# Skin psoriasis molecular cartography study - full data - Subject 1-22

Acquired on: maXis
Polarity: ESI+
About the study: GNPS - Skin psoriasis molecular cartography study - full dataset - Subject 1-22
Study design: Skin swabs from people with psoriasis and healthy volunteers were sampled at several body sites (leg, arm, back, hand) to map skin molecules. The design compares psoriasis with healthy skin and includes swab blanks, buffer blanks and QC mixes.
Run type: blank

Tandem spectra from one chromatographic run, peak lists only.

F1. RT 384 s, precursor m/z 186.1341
[181.1254,100.00]; [163.1144,58.01]; [127.0975,25.00]; [164.1160,21.00]; [182.1306,11.00]; [167.1399,4.40]

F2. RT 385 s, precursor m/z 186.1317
[163.1158,100.00]; [186.1309,68.12]; [181.1274,30.66]; [164.1187,7.14]; [145.1062,6.95]; [179.9828,6.38]; [127.0951,4.57]; [141.0050,4.19]

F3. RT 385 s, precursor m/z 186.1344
[163.1165,100.00]; [186.1305,54.10]; [181.1275,35.28]; [164.1165,23.29]; [182.1246,13.07]; [127.0928,9.27]; [75.0243,9.13]; [147.1006,8.45]; [162.0021,8.17]; [117.0770,7.22]

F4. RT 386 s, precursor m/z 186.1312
[186.1299,100.00]; [163.1160,84.86]; [181.1239,49.05]; [145.1087,16.80]; [164.1193,11.57]; [121.0659,8.68]; [101.0420,6.56]; [183.1271,5.67]; [135.0793,4.56]; [165.1077,4.56]

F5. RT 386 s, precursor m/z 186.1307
[163.1146,100.00]; [186.1286,89.89]; [181.1274,21.35]; [164.1179,18.99]; [145.1056,15.11]; [182.1278,12.26]; [79.0186,10.83]; [108.0564,10.11]; [127.0893,6.34]; [181.0369,5.82]

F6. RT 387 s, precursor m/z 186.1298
[163.1161,100.00]; [186.1298,48.07]; [181.1257,27.10]; [145.1024,18.09]; [127.0966,7.12]; [164.1160,6.74]; [107.0502,6.05]; [95.0172,5.83]; [103.0593,4.62]

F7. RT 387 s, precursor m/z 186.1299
[163.1157,100.00]; [186.1308,77.44]; [181.1258,37.11]; [164.1180,22.95]; [127.0934,15.54]; [145.1020,8.23]; [182.1361,5.85]; [174.9744,5.21]; [146.1093,4.57]; [77.0037,4.11]

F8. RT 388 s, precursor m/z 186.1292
[163.1136,100.00]; [186.1322,90.23]; [181.1262,17.38]; [145.1043,14.53]; [164.1140,14.53]; [130.0649,10.00]; [177.0184,9.52]; [163.0889,8.93]; [99.0611,7.98]; [169.1277,7.86]

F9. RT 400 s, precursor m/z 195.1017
[167.0712,100.00]; [195.1050,91.06]; [168.0735,29.15]; [135.0449,20.53]; [149.0661,12.92]

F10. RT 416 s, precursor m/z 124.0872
[124.0861,100.00]; [124.0371,19.97]; [123.0927,5.91]; [124.2399,1.63]

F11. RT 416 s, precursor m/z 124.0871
[124.0878,100.00]; [83.0603,2.26]

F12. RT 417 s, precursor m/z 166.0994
[166.0957,100.00]; [124.0886,21.44]; [125.0910,6.09]

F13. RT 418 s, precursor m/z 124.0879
[124.0874,100.00]; [124.0385,15.22]; [123.0918,5.01]

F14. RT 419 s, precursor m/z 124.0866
[124.0866,100.00]; [124.0367,14.15]; [123.0907,6.71]

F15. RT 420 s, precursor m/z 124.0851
[124.0870,100.00]; [124.0381,14.12]; [123.0969,3.36]; [123.0812,1.85]

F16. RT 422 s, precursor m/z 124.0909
[124.0870,100.00]; [124.0382,10.35]; [123.0880,3.76]; [124.4377,1.73]; [123.7022,1.68]

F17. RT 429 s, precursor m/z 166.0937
[124.0899,100.00]; [123.0804,30.80]

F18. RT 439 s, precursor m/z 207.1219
[207.1248,100.00]; [148.0927,21.50]; [165.1167,21.35]; [166.0992,18.86]; [124.0877,14.92]; [191.1102,11.11]; [108.0780,8.33]; [167.0973,7.75]

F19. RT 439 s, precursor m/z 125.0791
[124.0874,100.00]; [125.0877,19.69]; [125.0735,13.22]; [125.1100,2.15]

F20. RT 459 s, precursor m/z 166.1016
[166.0983,100.00]; [124.0871,17.74]; [125.0711,2.87]; [109.0401,2.81]

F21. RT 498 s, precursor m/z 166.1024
[166.1004,100.00]; [124.0871,29.93]; [125.0927,5.87]; [148.0873,5.76]; [136.0741,4.94]; [125.0672,4.22]

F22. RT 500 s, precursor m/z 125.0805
[124.0872,100.00]; [125.0865,19.93]; [124.0370,1.84]

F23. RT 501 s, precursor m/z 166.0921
[124.0872,100.00]; [111.0574,23.77]; [125.0678,20.22]; [149.0728,18.45]; [148.0838,16.32]; [151.0118,14.19]

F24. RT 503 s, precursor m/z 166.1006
[166.0985,100.00]; [124.0871,28.12]; [150.0659,5.23]

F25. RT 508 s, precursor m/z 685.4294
[685.4346,100.00]; [683.4283,13.55]; [547.0804,4.27]; [438.2228,3.11]; [404.0551,3.06]; [447.2924,2.76]; [176.0903,2.66]; [248.8645,2.56]; [469.6581,2.56]; [477.2217,2.56]

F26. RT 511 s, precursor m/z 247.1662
[124.0878,100.00]; [247.1686,70.56]; [165.1103,7.90]; [125.0862,5.98]; [189.1157,5.02]

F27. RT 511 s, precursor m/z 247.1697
[124.0864,100.00]; [247.1659,58.79]; [165.1157,15.36]; [125.0879,10.66]; [189.1125,7.89]; [206.1436,7.41]; [107.0627,5.78]; [160.0910,4.04]

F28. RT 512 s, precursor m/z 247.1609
[124.0876,100.00]; [206.1401,21.59]; [207.1203,6.94]; [125.0879,6.71]; [166.1171,4.70]; [165.1196,4.63]; [80.9472,4.24]; [184.1145,4.16]

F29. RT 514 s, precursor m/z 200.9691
[156.9805,100.00]; [186.0883,73.91]; [132.9669,71.03]; [173.9742,66.67]; [155.9736,59.42]; [178.0079,52.18]; [159.9503,37.67]

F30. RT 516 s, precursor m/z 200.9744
[200.9742,100.00]; [177.9535,44.73]; [155.9790,28.69]; [137.9628,19.84]; [173.1073,15.19]; [130.9423,5.91]

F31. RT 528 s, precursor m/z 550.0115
[115.9628,100.00]; [202.9635,49.56]; [117.9601,44.78]; [508.9742,42.16]; [527.9978,35.64]; [131.9764,28.69]; [246.8624,26.95]; [529.1788,26.95]; [483.0013,26.51]; [319.9303,25.22]

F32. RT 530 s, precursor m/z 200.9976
[177.9823,100.00]; [178.9835,36.01]; [158.9730,29.54]; [196.9916,28.61]; [133.9935,25.22]; [115.0749,20.92]; [156.9888,17.85]; [160.9686,17.85]; [115.9883,16.61]; [114.9711,16.31]

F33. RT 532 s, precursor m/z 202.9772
[178.9752,100.00]; [177.9824,37.40]; [158.9850,37.13]; [202.9732,28.05]; [149.9932,18.44]; [114.9682,16.63]; [133.9911,15.32]; [160.9610,14.03]; [131.9733,13.50]; [160.9888,13.24]

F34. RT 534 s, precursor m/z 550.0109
[526.9943,100.00]; [133.9716,63.43]; [115.9586,38.50]; [509.0117,34.62]; [229.9196,30.10]; [151.9782,25.56]; [538.0068,25.24]; [379.8534,24.91]; [250.9105,24.60]; [166.9420,22.97]

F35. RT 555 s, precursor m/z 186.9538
[181.9541,100.00]; [163.9373,29.15]; [181.0096,19.82]; [113.9634,16.91]; [117.9330,16.91]; [105.9320,16.04]; [114.9703,14.58]; [141.9553,14.58]; [91.9543,13.71]; [163.9693,13.42]
